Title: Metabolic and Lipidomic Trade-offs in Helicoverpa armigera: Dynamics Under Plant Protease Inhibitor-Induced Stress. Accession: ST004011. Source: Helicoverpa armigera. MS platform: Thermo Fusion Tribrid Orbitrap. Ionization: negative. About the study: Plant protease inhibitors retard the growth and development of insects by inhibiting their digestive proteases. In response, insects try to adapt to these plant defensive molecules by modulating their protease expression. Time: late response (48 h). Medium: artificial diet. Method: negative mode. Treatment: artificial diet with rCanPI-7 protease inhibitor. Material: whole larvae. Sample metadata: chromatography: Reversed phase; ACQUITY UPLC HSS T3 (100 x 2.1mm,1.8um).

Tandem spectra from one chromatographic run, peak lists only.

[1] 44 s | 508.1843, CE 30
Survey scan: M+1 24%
- 80.884 / 13
- 82.982 / 12
- 87.073 / 13
- 123.045 / 40
- 138.049 / 13
- 139.113 / 20
- 154.062 / 17
- 171.102 / 30
- 194.046 / 21
- 194.082 / 999
- 260.053 / 16
- 293.213 / 66
- 305.816 / 12
- 311.223 / 290
- 317.993 / 14
- 419.464 / 14
- 440.285 / 19

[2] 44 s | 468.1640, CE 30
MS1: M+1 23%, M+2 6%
- 93.046 / 22
- 136.052 / 18
- 137.036 / 43
- 154.062 / 999

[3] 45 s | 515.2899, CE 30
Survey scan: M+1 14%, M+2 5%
- 145.061 / 6
- 154.062 / 5
- 167.035 / 9
- 200.093 / 6
- 201.114 / 17
- 471.301 / 5
- 515.288 / 999

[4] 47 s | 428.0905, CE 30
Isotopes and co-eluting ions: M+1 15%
- 103.105 / 26
- 112.985 / 999
- 113.989 / 133
- 114.056 / 42
- 154.062 / 62
- 170.920 / 32
- 288.908 / 28
- 292.164 / 51

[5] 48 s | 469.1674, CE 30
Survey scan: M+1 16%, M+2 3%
- 76.953 / 12
- 93.046 / 28
- 108.056 / 16
- 112.985 / 127
- 119.035 / 15
- 128.071 / 16
- 137.036 / 37
- 148.810 / 18
- 148.820 / 27
- 148.828 / 63
- 148.838 / 51
- 148.847 / 36
- 148.856 / 26
- 154.062 / 999
- 155.059 / 69
- 155.065 / 368
- 167.035 / 12
- 203.129 / 20
- 248.248 / 12
- 358.250 / 13
- 360.205 / 15
- 423.276 / 29

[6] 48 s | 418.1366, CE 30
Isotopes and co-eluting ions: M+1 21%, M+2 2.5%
- 78.959 / 10
- 104.035 / 999
- 126.906 / 10
- 145.061 / 14
- 154.062 / 25
- 156.941 / 11
- 166.062 / 11
- 203.011 / 13
- 225.763 / 11
- 254.176 / 25
- 272.187 / 15
- 277.326 / 12
- 355.438 / 11
- 372.276 / 17

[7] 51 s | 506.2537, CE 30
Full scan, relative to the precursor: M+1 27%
- 78.959 / 60
- 115.076 / 47
- 137.097 / 79
- 140.011 / 52
- 144.847 / 44
- 152.996 / 82
- 154.062 / 465
- 155.108 / 201
- 171.102 / 175
- 192.088 / 115
- 193.124 / 91
- 196.038 / 88
- 209.118 / 308
- 214.048 / 84
- 243.117 / 42
- 247.207 / 91
- 266.936 / 55
- 275.888 / 42
- 291.197 / 999
- 309.207 / 677
- 370.012 / 47
- 506.252 / 183

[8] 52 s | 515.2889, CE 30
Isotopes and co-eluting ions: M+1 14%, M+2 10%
- 89.024 / 21
- 100.933 / 21
- 114.903 / 14
- 126.017 / 13
- 145.061 / 47
- 154.062 / 28
- 161.081 / 16
- 194.249 / 14
- 199.120 / 16
- 207.092 / 15
- 217.151 / 13
- 290.085 / 14
- 461.363 / 17
- 515.288 / 999

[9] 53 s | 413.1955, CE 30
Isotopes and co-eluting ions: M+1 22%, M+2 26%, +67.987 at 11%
- 99.081 / 14
- 139.113 / 25
- 146.046 / 11
- 154.062 / 10
- 163.076 / 22
- 171.103 / 102
- 179.071 / 20
- 205.108 / 24
- 209.058 / 12
- 211.134 / 106
- 229.144 / 110
- 249.090 / 19
- 277.145 / 11
- 279.137 / 10
- 283.339 / 11
- 293.213 / 19
- 311.223 / 10
- 329.210 / 12
- 329.234 / 999
- 345.227 / 10
- 390.781 / 10
- 395.234 / 42

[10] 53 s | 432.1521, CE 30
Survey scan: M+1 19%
- 94.012 / 88
- 118.051 / 999
- 148.814 / 184
- 148.823 / 262
- 148.833 / 437
- 148.843 / 259
- 148.853 / 176
- 148.861 / 126
- 154.062 / 187
- 293.213 / 95

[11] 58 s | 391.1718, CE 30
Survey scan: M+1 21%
- 75.949 / 271
- 78.959 / 999
- 154.062 / 417
- 161.104 / 279
- 205.056 / 265
- 253.023 / 332
- 256.056 / 300
- 314.169 / 334
- 355.177 / 457

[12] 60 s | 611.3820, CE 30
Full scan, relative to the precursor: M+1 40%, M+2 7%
- 143.953 / 12
- 145.050 / 20
- 152.996 / 63
- 211.169 / 15
- 239.165 / 102
- 257.176 / 999
- 277.218 / 14
- 282.342 / 14
- 283.152 / 13
- 295.228 / 37
- 312.996 / 12
- 315.049 / 18
- 409.060 / 16
- 428.979 / 12

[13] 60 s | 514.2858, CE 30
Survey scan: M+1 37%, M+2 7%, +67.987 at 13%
- 83.019 / 27
- 100.934 / 223
- 101.933 / 72
- 147.814 / 26
- 158.975 / 68
- 159.103 / 38
- 191.072 / 23
- 272.322 / 23
- 277.182 / 27
- 278.185 / 27
- 278.734 / 26
- 301.288 / 25
- 329.903 / 25
- 331.249 / 55
- 346.686 / 27
- 434.115 / 26
- 437.255 / 31
- 438.258 / 67
- 450.258 / 109
- 468.271 / 32
- 469.746 / 25
- 514.285 / 999

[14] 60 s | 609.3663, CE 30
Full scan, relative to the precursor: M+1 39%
- 81.995 / 144
- 82.940 / 152
- 111.081 / 327
- 129.861 / 150
- 148.814 / 266
- 148.824 / 479
- 148.834 / 879
- 148.844 / 423
- 148.854 / 322
- 148.873 / 211
- 148.880 / 166
- 155.071 / 186
- 206.995 / 186
- 209.155 / 248
- 211.160 / 175
- 215.981 / 137
- 229.139 / 147
- 255.161 / 999
- 257.176 / 458
- 307.793 / 164
- 439.505 / 162

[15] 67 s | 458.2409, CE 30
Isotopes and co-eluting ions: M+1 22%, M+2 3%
- 76.105 / 289
- 104.035 / 999
- 153.015 / 298
- 154.062 / 645
- 163.076 / 534
- 164.080 / 482
- 278.222 / 307
- 296.233 / 945

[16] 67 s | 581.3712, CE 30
- 81.037 / 16
- 152.995 / 13
- 167.108 / 142
- 171.102 / 24
- 177.077 / 17
- 185.118 / 999
- 195.139 / 20
- 196.143 / 16
- 224.070 / 29
- 258.303 / 16
- 277.218 / 55
- 278.220 / 75
- 295.228 / 412
- 296.231 / 791
- 395.244 / 135
- 450.233 / 16
- 460.782 / 19
- 512.984 / 18
- 517.030 / 20
- 520.304 / 23
- 521.308 / 250

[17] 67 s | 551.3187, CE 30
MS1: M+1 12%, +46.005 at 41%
- 77.101 / 13
- 136.052 / 16
- 137.035 / 25
- 154.062 / 999
- 154.990 / 30
- 155.059 / 44
- 155.065 / 270
- 157.161 / 12
- 168.062 / 12
- 187.891 / 13
- 221.917 / 13
- 235.986 / 14
- 245.003 / 14
- 516.927 / 13

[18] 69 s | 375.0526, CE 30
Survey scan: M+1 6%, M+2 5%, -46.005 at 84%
- 76.094 / 92
- 78.959 / 433
- 96.992 / 404
- 105.017 / 196
- 118.922 / 95
- 133.013 / 161
- 152.985 / 121
- 155.014 / 664
- 175.020 / 409
- 211.006 / 144
- 231.012 / 999
- 268.191 / 96
- 309.041 / 801
- 329.047 / 713

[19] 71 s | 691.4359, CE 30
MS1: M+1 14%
- 169.940 / 58
- 205.053 / 64
- 220.147 / 106
- 221.155 / 551
- 222.158 / 538
- 223.161 / 173
- 236.105 / 999
- 237.109 / 859
- 238.110 / 188
- 275.733 / 64
- 281.817 / 82
- 293.176 / 357
- 294.179 / 476
- 295.182 / 304
- 480.839 / 77
- 541.114 / 64

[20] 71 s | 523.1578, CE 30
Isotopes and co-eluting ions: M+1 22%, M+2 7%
- 126.905 / 999
- 291.224 / 16
- 315.253 / 23
- 318.853 / 16
- 509.138 / 15

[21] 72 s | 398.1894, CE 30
- 84.990 / 431
- 101.879 / 465
- 127.051 / 544
- 136.069 / 510
- 137.070 / 644
- 212.159 / 453
- 275.854 / 473
- 277.182 / 493
- 278.184 / 518
- 279.187 / 767
- 280.189 / 999

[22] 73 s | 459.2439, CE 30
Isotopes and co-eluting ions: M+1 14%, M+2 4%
- 89.024 / 307
- 101.024 / 471
- 105.019 / 399
- 116.151 / 264
- 127.051 / 353
- 138.956 / 262
- 145.062 / 377
- 279.233 / 280
- 297.244 / 999
- 297.295 / 307
- 365.381 / 297
- 423.288 / 835
- 441.287 / 381

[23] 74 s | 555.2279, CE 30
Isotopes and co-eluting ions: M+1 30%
- 100.934 / 999
- 119.988 / 16
- 120.088 / 18
- 123.857 / 16
- 132.087 / 19
- 152.996 / 17
- 156.864 / 17
- 158.975 / 580
- 323.870 / 18

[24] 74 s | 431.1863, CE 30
- 135.066 / 35
- 147.066 / 41
- 177.077 / 106
- 205.160 / 12
- 208.894 / 10
- 247.756 / 11
- 277.181 / 135
- 311.222 / 67
- 355.168 / 50
- 385.178 / 43
- 395.244 / 999

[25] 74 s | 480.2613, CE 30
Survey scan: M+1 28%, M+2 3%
- 82.971 / 64
- 84.009 / 999
- 85.884 / 58
- 105.983 / 67
- 204.122 / 71
- 277.895 / 70
- 287.258 / 65
- 307.306 / 77
- 323.363 / 71
- 369.237 / 61
- 373.858 / 65
- 395.243 / 89
- 406.295 / 89
- 408.395 / 69

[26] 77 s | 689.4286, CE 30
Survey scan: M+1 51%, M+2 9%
- 97.052 / 51
- 221.155 / 671
- 236.105 / 999
- 249.889 / 60
- 265.148 / 466
- 293.176 / 546
- 368.942 / 57
- 404.488 / 55
- 408.355 / 63
- 447.136 / 53
- 475.693 / 54
- 507.240 / 84
- 605.991 / 54
- 623.755 / 62

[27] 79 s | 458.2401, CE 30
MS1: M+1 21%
- 81.945 / 72
- 83.113 / 82
- 99.926 / 374
- 100.933 / 479
- 110.957 / 82
- 116.928 / 126
- 130.118 / 81
- 133.853 / 73
- 151.101 / 76
- 152.060 / 78
- 163.076 / 999
- 164.080 / 695
- 204.117 / 78
- 209.848 / 73
- 274.211 / 72
- 377.143 / 112
- 392.444 / 85
- 395.439 / 82
- 405.445 / 87
- 405.476 / 86
- 413.163 / 93
- 420.421 / 78

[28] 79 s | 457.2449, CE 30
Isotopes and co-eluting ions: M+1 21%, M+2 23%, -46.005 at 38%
- 100.933 / 28
- 119.086 / 39
- 142.998 / 14
- 147.864 / 12
- 163.076 / 999
- 196.158 / 14
- 249.037 / 13
- 295.228 / 16
- 381.868 / 14
- 404.424 / 13

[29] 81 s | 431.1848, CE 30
- 96.969 / 49
- 130.169 / 45
- 147.066 / 56
- 152.995 / 70
- 177.076 / 99
- 195.092 / 39
- 204.146 / 32
- 228.869 / 42
- 277.181 / 143
- 311.222 / 54
- 326.782 / 36
- 355.168 / 51
- 395.244 / 999

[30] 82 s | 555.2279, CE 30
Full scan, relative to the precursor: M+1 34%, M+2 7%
- 94.076 / 70
- 100.933 / 999
- 103.854 / 71
- 108.148 / 72
- 136.973 / 93
- 152.996 / 110
- 158.975 / 513
- 225.117 / 83
- 239.201 / 98
- 438.330 / 71
- 443.303 / 83

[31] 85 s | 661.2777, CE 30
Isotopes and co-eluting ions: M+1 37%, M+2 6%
- 78.959 / 134
- 152.996 / 999
- 161.854 / 26
- 171.006 / 708
- 227.034 / 42
- 241.013 / 94
- 265.147 / 28
- 268.959 / 30
- 277.218 / 171
- 279.233 / 142
- 315.049 / 104
- 359.380 / 30
- 407.264 / 31
- 412.821 / 29
- 432.730 / 29
- 433.237 / 169
- 522.937 / 30
- 593.273 / 462
- 661.279 / 40

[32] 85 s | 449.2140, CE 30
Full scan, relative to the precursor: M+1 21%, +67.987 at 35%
- 84.046 / 31
- 87.908 / 35
- 96.960 / 38
- 105.979 / 30
- 112.985 / 430
- 120.987 / 32
- 129.092 / 43
- 199.070 / 30
- 201.113 / 65
- 212.968 / 33
- 223.095 / 340
- 252.204 / 43
- 297.152 / 107
- 299.199 / 81
- 313.239 / 999
- 317.210 / 174
- 335.221 / 435
- 381.225 / 37

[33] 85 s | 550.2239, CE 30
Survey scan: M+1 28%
- 100.934 / 999
- 127.933 / 31
- 154.062 / 68
- 158.975 / 501
- 221.823 / 29
- 303.833 / 35
- 402.361 / 36
- 493.848 / 31

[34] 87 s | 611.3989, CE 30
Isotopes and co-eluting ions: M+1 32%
- 100.933 / 44
- 101.018 / 33
- 160.918 / 38
- 240.879 / 35
- 251.081 / 36
- 297.153 / 999

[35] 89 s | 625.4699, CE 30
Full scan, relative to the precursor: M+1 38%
- 75.002 / 53
- 311.168 / 316
- 311.223 / 282
- 313.239 / 999
- 365.801 / 69
- 451.872 / 61
- 535.795 / 60
- 545.853 / 58

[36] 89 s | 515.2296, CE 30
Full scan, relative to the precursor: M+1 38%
- 75.908 / 399
- 112.985 / 695
- 142.040 / 400
- 158.171 / 422
- 171.857 / 427
- 174.956 / 999
- 251.923 / 430
- 261.996 / 401
- 311.169 / 671
- 311.223 / 760
- 405.742 / 462

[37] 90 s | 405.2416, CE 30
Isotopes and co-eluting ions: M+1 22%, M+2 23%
- 78.959 / 759
- 154.062 / 869
- 216.940 / 674
- 230.243 / 856
- 236.105 / 999
- 262.090 / 700
- 277.218 / 690
- 297.821 / 689

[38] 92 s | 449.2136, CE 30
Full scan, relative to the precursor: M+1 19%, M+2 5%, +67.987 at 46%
- 104.053 / 54
- 107.995 / 56
- 112.986 / 440
- 216.912 / 55
- 223.095 / 418
- 251.202 / 261
- 252.205 / 734
- 297.155 / 93
- 313.239 / 999
- 317.087 / 56
- 317.211 / 171
- 335.220 / 421
- 443.996 / 65

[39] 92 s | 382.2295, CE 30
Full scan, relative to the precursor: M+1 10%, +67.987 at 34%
- 162.863 / 73
- 194.195 / 100
- 201.113 / 129
- 202.116 / 146
- 223.095 / 253
- 224.098 / 240
- 240.879 / 89
- 264.087 / 79
- 265.815 / 84
- 296.231 / 96
- 297.153 / 111
- 314.242 / 999
- 318.214 / 147
- 326.732 / 85
- 352.249 / 164

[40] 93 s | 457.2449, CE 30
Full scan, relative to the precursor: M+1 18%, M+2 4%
- 79.990 / 34
- 89.024 / 39
- 100.933 / 67
- 103.044 / 35
- 118.837 / 43
- 119.086 / 44
- 163.076 / 999
- 199.791 / 36
- 391.190 / 41
- 411.411 / 41

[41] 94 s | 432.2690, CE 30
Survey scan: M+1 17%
- 81.107 / 192
- 148.830 / 886
- 152.996 / 999
- 415.490 / 184

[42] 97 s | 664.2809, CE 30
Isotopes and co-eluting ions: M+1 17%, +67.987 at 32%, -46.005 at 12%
- 78.959 / 53
- 90.955 / 39
- 115.096 / 36
- 152.996 / 583
- 153.999 / 94
- 157.981 / 38
- 164.928 / 41
- 223.002 / 65
- 241.012 / 179
- 242.016 / 53
- 248.964 / 40
- 279.234 / 151
- 280.237 / 310
- 315.050 / 167
- 316.053 / 92
- 595.290 / 50
- 596.293 / 999

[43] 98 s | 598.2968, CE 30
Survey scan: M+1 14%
- 78.959 / 59
- 97.011 / 60
- 126.958 / 57
- 152.996 / 897
- 153.999 / 168
- 155.000 / 298
- 161.917 / 65
- 224.004 / 75
- 225.006 / 78
- 241.012 / 197
- 242.015 / 71
- 243.016 / 139
- 279.233 / 292
- 280.237 / 661
- 281.240 / 234
- 282.242 / 174
- 315.050 / 87
- 316.052 / 125
- 317.053 / 201
- 318.057 / 155
- 598.298 / 999

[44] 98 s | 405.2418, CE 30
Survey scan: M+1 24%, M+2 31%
- 78.854 / 235
- 83.848 / 220
- 89.548 / 248
- 99.865 / 272
- 117.676 / 275
- 147.357 / 266
- 159.411 / 227
- 173.490 / 999
- 179.345 / 228
- 212.830 / 294
- 238.354 / 293
- 243.348 / 247
- 250.694 / 283

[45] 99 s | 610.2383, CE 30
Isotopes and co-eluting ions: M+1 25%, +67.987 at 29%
- 135.993 / 20
- 152.996 / 233
- 171.190 / 22
- 214.049 / 36
- 217.188 / 25
- 262.010 / 79
- 277.217 / 999
- 280.020 / 49
- 310.136 / 21
- 380.388 / 23
- 407.817 / 22
- 455.218 / 103
- 474.263 / 275
- 479.076 / 21
- 542.250 / 331

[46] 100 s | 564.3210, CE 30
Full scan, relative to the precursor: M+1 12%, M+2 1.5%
- 152.996 / 21
- 224.070 / 15
- 242.080 / 32
- 243.083 / 18
- 244.085 / 15
- 277.217 / 938
- 278.221 / 985
- 279.224 / 999
- 502.294 / 13
- 503.301 / 17
- 504.300 / 193

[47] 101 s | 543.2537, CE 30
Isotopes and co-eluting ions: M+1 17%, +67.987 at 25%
- 78.098 / 14
- 78.959 / 15
- 78.981 / 12
- 109.955 / 12
- 130.905 / 15
- 152.996 / 260
- 153.978 / 13
- 153.999 / 23
- 209.916 / 13
- 214.049 / 23
- 262.010 / 27
- 277.217 / 339
- 278.221 / 999
- 280.020 / 22
- 363.110 / 14
- 374.344 / 14
- 419.286 / 15
- 456.223 / 18
- 475.267 / 59
- 543.255 / 56

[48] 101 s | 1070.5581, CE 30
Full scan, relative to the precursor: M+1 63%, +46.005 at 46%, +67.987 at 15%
- 85.043 / 18
- 152.996 / 424
- 207.234 / 20
- 223.000 / 48
- 241.012 / 169
- 259.022 / 25
- 279.233 / 228
- 315.049 / 237
- 407.910 / 22
- 437.052 / 21
- 546.408 / 20
- 553.242 / 22
- 595.289 / 999
- 625.250 / 22
- 756.777 / 20
- 1001.344 / 23

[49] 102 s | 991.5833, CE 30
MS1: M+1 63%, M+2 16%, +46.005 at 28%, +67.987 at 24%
- 214.049 / 25
- 277.217 / 999
- 474.263 / 132

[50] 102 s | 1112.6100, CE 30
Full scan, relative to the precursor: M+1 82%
- 104.111 / 29
- 152.996 / 446
- 174.798 / 35
- 223.000 / 42
- 241.012 / 146
- 279.233 / 253
- 315.049 / 177
- 443.805 / 34
- 470.041 / 36
- 595.289 / 999
- 595.330 / 23
- 612.726 / 35
- 620.827 / 32
- 661.872 / 32
- 701.981 / 37
- 1059.725 / 35

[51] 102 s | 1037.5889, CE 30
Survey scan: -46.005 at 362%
- 78.959 / 33
- 140.184 / 13
- 152.996 / 999
- 171.006 / 51
- 172.089 / 15
- 266.749 / 15
- 408.108 / 21
- 419.812 / 16
- 433.236 / 681
- 444.443 / 14
- 520.269 / 154
- 522.396 / 15
- 570.619 / 14
- 824.640 / 18

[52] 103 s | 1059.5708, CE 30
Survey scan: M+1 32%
- 95.863 / 46
- 152.995 / 175
- 171.190 / 47
- 277.217 / 999
- 280.019 / 39
- 298.206 / 46
- 409.167 / 55
- 455.217 / 79
- 474.263 / 339
- 491.223 / 43
- 542.253 / 267
- 715.882 / 45
- 1000.600 / 42

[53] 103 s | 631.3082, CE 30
- 110.977 / 55
- 112.151 / 59
- 112.985 / 999
- 129.074 / 56
- 129.925 / 58
- 135.111 / 50
- 161.162 / 49
- 278.221 / 170
- 287.912 / 59
- 315.254 / 122
- 400.786 / 53
- 509.806 / 60

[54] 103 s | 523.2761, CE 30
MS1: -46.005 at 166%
- 75.066 / 27
- 78.959 / 59
- 132.072 / 26
- 148.814 / 56
- 148.824 / 87
- 148.834 / 107
- 148.845 / 77
- 148.855 / 48
- 148.875 / 25
- 152.996 / 999
- 153.999 / 261
- 155.000 / 596
- 156.003 / 90
- 171.006 / 47
- 435.244 / 73
- 436.244 / 172
- 449.470 / 25
- 517.470 / 27

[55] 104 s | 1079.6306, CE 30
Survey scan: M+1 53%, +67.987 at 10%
- 246.239 / 28
- 264.847 / 26
- 265.905 / 26
- 277.217 / 999
- 406.767 / 29
- 502.294 / 353
- 638.560 / 25

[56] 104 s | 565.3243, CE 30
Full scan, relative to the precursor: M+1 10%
- 100.933 / 256
- 109.920 / 26
- 110.103 / 27
- 152.995 / 30
- 158.976 / 131
- 182.045 / 29
- 277.218 / 445
- 278.221 / 999
- 279.223 / 575
- 280.226 / 468
- 286.270 / 31
- 323.749 / 32
- 363.196 / 32
- 390.658 / 28
- 500.763 / 32
- 505.303 / 181
- 535.241 / 27

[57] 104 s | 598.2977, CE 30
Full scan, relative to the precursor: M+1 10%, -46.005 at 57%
- 152.996 / 807
- 153.999 / 159
- 155.000 / 352
- 160.047 / 65
- 161.051 / 64
- 200.762 / 71
- 207.154 / 75
- 241.012 / 143
- 243.017 / 176
- 277.018 / 72
- 279.233 / 121
- 280.236 / 543
- 281.240 / 227
- 282.242 / 127
- 315.049 / 106
- 316.052 / 82
- 317.053 / 279
- 318.058 / 79
- 403.467 / 95
- 408.861 / 144
- 598.297 / 999

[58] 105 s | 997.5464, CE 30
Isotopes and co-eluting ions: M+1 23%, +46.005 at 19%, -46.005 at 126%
- 78.959 / 54
- 86.120 / 51
- 109.970 / 56
- 148.806 / 73
- 148.815 / 98
- 148.824 / 149
- 148.833 / 226
- 148.843 / 140
- 148.851 / 96
- 148.860 / 48
- 152.996 / 999
- 153.999 / 107
- 169.100 / 44
- 433.236 / 248
- 434.240 / 237
- 435.242 / 102
- 520.272 / 68
- 797.568 / 57

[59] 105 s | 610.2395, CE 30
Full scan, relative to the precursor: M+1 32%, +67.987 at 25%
- 124.078 / 18
- 152.996 / 158
- 174.978 / 21
- 196.038 / 23
- 205.983 / 24
- 214.048 / 32
- 255.825 / 19
- 262.010 / 52
- 277.217 / 999
- 280.020 / 27
- 308.353 / 18
- 455.219 / 67
- 457.941 / 22
- 474.263 / 278
- 542.250 / 213
- 549.445 / 18

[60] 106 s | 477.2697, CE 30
- 78.959 / 222
- 96.969 / 31
- 113.859 / 20
- 152.996 / 403
- 153.999 / 68
- 171.006 / 326
- 172.009 / 61
- 214.049 / 29
- 216.053 / 47
- 230.123 / 19
- 277.217 / 314
- 278.221 / 999
- 279.224 / 580
- 280.226 / 799
- 287.083 / 21
- 311.168 / 22
- 314.938 / 18
- 402.068 / 17
- 402.243 / 22
- 403.245 / 178
- 439.143 / 19
- 468.965 / 19

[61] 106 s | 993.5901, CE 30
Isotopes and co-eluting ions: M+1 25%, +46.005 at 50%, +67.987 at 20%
- 92.007 / 50
- 99.038 / 45
- 267.751 / 52
- 274.975 / 55
- 277.217 / 999
- 278.221 / 790
- 279.223 / 272
- 348.991 / 61
- 433.696 / 75
- 474.264 / 89
- 475.267 / 119
- 476.273 / 111
- 521.790 / 64
- 524.969 / 54
- 613.446 / 57
- 671.294 / 59
- 824.840 / 69

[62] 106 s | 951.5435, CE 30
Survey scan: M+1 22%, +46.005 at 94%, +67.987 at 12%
- 188.006 / 53
- 220.149 / 55
- 221.264 / 51
- 240.933 / 52
- 277.218 / 999
- 278.221 / 946
- 279.223 / 268
- 306.972 / 62
- 355.729 / 54
- 405.247 / 70
- 474.261 / 69
- 475.266 / 154
- 476.276 / 370
- 547.445 / 57
- 888.698 / 63

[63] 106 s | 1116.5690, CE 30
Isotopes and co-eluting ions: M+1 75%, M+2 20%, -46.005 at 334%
- 152.996 / 542
- 204.163 / 82
- 241.012 / 158
- 277.218 / 86
- 279.233 / 402
- 315.049 / 136
- 339.400 / 87
- 379.161 / 81
- 418.398 / 74
- 433.236 / 85
- 504.001 / 82
- 595.289 / 999
- 886.429 / 78
- 978.254 / 96
